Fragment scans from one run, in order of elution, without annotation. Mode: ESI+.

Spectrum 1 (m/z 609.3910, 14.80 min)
{"m_z": [147.0659, 192.9504, 288.1466, 326.0480, 352.3557, 353.3016, 355.0729, 559.3857, 569.3328, 598.1320], "i": [773, 677, 644, 644, 773, 677, 612, 999, 773, 677]}

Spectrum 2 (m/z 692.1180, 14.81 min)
{"m_z": [133.0814, 255.2401, 263.0508, 335.1256, 393.2751, 411.1565, 564.5153, 635.1494, 656.4896, 692.1283], "i": [37, 40, 47, 47, 37, 55, 33, 38, 55, 999]}

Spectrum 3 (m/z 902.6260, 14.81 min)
{"m_z": [503.3234, 526.3713, 609.1188, 610.5295, 614.8002, 637.4553, 645.0078, 664.6832, 765.2486, 902.6179], "i": [12, 21, 13, 17, 10, 10, 13, 10, 10, 999]}

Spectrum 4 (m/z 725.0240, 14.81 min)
{"m_z": [185.1385, 225.2601, 315.2873, 453.9546, 554.3940, 561.3168, 606.4288, 639.9969, 685.4421, 714.5747], "i": [375, 375, 999, 341, 375, 329, 409, 567, 681, 806]}

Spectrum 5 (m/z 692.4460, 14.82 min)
{"m_z": [163.0786, 255.2255, 255.2344, 274.8851, 387.2146, 433.1374, 529.9015, 549.3737, 549.4536, 656.5842], "i": [518, 674, 694, 722, 462, 981, 999, 481, 555, 740]}

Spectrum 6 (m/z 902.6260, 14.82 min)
{"m_z": [299.7192, 377.2345, 388.9804, 425.1879, 474.8271, 757.2344, 819.8450, 881.5660, 895.4011, 902.6229], "i": [10, 15, 13, 11, 18, 18, 31, 11, 12, 999]}

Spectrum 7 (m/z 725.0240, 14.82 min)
{"m_z": [81.0321, 159.0838, 198.9954, 208.1388, 489.3104, 490.4969, 609.4033, 642.6679, 702.1443, 720.0222], "i": [329, 999, 392, 417, 480, 329, 417, 417, 619, 329]}

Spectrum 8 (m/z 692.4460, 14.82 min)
{"m_z": [117.0918, 255.2362, 279.1140, 310.1357, 363.2529, 491.3309, 501.8997, 544.9315, 637.0702, 692.4500], "i": [72, 80, 95, 76, 115, 84, 84, 87, 84, 999]}

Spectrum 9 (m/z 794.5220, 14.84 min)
{"m_z": [111.1181, 342.0880, 524.1379, 542.3756, 557.9352, 594.8383, 732.5823, 739.6160, 780.3093, 794.5308], "i": [90, 60, 75, 63, 78, 90, 72, 63, 66, 999]}

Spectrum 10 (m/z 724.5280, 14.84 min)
{"m_z": [266.1763, 342.3451, 347.2737, 348.2503, 487.3363, 528.4206, 555.9747, 685.4295, 706.7955, 724.5345], "i": [44, 35, 65, 65, 52, 52, 47, 93, 45, 999]}

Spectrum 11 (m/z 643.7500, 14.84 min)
{"m_z": [273.1738, 437.2740, 476.7676, 492.3267, 506.3355, 524.9935, 539.4221, 559.3663, 603.4432, 614.4007], "i": [818, 605, 636, 999, 605, 605, 575, 575, 636, 605]}

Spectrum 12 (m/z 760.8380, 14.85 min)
{"m_z": [131.0738, 298.0808, 311.3012, 425.9578, 488.2692, 630.4603, 682.4431, 736.1314, 747.2601, 760.8445], "i": [172, 160, 155, 282, 149, 271, 526, 149, 155, 999]}

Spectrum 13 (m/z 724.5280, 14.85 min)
{"m_z": [60.0602, 429.2874, 521.1645, 523.4727, 581.9736, 583.4019, 583.8942, 613.8068, 685.4197, 692.9656], "i": [891, 608, 500, 739, 673, 760, 716, 999, 564, 543]}

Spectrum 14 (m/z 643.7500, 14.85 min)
{"m_z": [89.0619, 115.0784, 243.1848, 334.3140, 523.3459, 553.3376, 559.5281, 587.3647, 613.4034, 643.7590], "i": [116, 59, 67, 77, 75, 72, 64, 106, 70, 999]}

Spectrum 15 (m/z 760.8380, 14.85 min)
{"m_z": [161.0559, 357.6535, 387.1785, 448.1076, 478.9738, 506.0963, 566.5657, 651.4363, 756.0726, 760.8409], "i": [106, 100, 100, 74, 118, 77, 115, 112, 357, 999]}

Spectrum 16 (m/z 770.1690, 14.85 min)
{"m_z": [119.0834, 131.0650, 291.2144, 401.2193, 406.9572, 605.0743, 686.4507, 733.3436, 735.3814, 770.1779], "i": [126, 110, 85, 93, 102, 106, 463, 85, 146, 999]}

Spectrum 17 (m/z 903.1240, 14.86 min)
{"m_z": [195.2127, 577.5328, 604.5610, 701.1125, 723.8337, 734.6022, 772.9265, 869.6331, 895.0679, 903.1232], "i": [103, 35, 31, 37, 31, 78, 32, 35, 88, 999]}

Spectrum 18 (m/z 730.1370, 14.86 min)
{"m_z": [96.0831, 368.7686, 423.1570, 513.0162, 629.5764, 646.5888, 648.5229, 649.6915, 678.4511, 695.9502], "i": [800, 999, 666, 866, 999, 699, 999, 766, 699, 766]}

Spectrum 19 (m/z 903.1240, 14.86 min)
{"m_z": [383.1903, 421.3018, 441.2997, 586.1121, 716.6110, 804.7144, 821.4603, 838.9445, 867.6786, 903.1141], "i": [67, 54, 49, 70, 63, 85, 58, 54, 56, 999]}

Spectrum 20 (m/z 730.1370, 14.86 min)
{"m_z": [95.0893, 133.0877, 173.1154, 274.1790, 447.3015, 488.3272, 675.4551, 680.9121, 686.5347, 713.6674], "i": [666, 999, 966, 700, 666, 700, 833, 833, 899, 799]}

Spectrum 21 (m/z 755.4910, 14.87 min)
{"m_z": [99.0837, 447.3471, 575.0612, 590.3827, 621.5756, 665.4327, 693.6445, 711.5433, 714.9832, 737.1747], "i": [487, 487, 463, 487, 463, 512, 999, 438, 706, 682]}

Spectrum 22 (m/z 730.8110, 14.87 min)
{"m_z": [261.1263, 451.3699, 504.3208, 533.5093, 601.4611, 627.0336, 636.5364, 637.3557, 673.4225, 730.8168], "i": [35, 122, 57, 41, 48, 76, 39, 49, 37, 999]}

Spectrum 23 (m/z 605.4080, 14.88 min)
{"m_z": [326.2820, 329.1297, 351.2498, 389.1943, 437.2270, 564.3641, 565.4753, 570.4960], "i": [930, 930, 999, 827, 827, 689, 654, 620]}

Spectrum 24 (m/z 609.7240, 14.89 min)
{"m_z": [331.2291, 355.0703, 526.7553, 569.3868, 609.7275], "i": [218, 153, 175, 487, 999]}

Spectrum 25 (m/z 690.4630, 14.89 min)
{"m_z": [129.0900, 158.1230, 253.1550, 277.2161, 322.2000, 539.2545, 607.3073, 644.9384, 649.5410, 690.4713], "i": [284, 409, 420, 238, 238, 238, 295, 874, 250, 999]}

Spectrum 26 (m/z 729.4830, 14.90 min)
{"m_z": [155.1807, 405.1425, 425.0907, 496.8290, 622.4104, 629.1017, 659.4410, 706.4764, 711.8049, 724.7999], "i": [538, 519, 595, 500, 999, 864, 576, 595, 807, 480]}

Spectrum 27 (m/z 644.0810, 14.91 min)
{"m_z": [75.0995, 107.9608, 144.0760, 257.2396, 309.2752, 357.1396, 369.3884, 476.3479, 556.5432], "i": [666, 666, 999, 740, 777, 814, 888, 703, 925]}

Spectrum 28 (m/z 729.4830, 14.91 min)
{"m_z": [204.1504, 265.1710, 318.2042, 389.2418, 415.0270, 528.1180, 587.4846, 628.8040, 656.4459, 729.4836], "i": [365, 268, 463, 280, 463, 244, 439, 341, 305, 999]}

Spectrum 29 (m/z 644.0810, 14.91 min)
{"m_z": [80.9473, 89.0617, 133.0923, 219.0611, 221.1637, 459.2746, 603.3742, 629.1119, 639.3756, 644.0899], "i": [231, 307, 604, 406, 966, 198, 307, 253, 329, 999]}

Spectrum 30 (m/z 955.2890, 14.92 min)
{"m_z": [290.7228, 349.2588, 363.9349, 730.9808, 763.3271, 793.8324, 809.1940, 812.6159, 851.3196, 912.6592], "i": [837, 621, 648, 891, 567, 918, 540, 999, 783, 540]}

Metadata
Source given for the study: cover crops
Preparation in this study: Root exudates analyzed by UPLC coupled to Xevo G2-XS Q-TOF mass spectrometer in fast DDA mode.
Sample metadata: material: root exudate
Project: CoverCrop RootExudates LCMS/MS DDA
Accession: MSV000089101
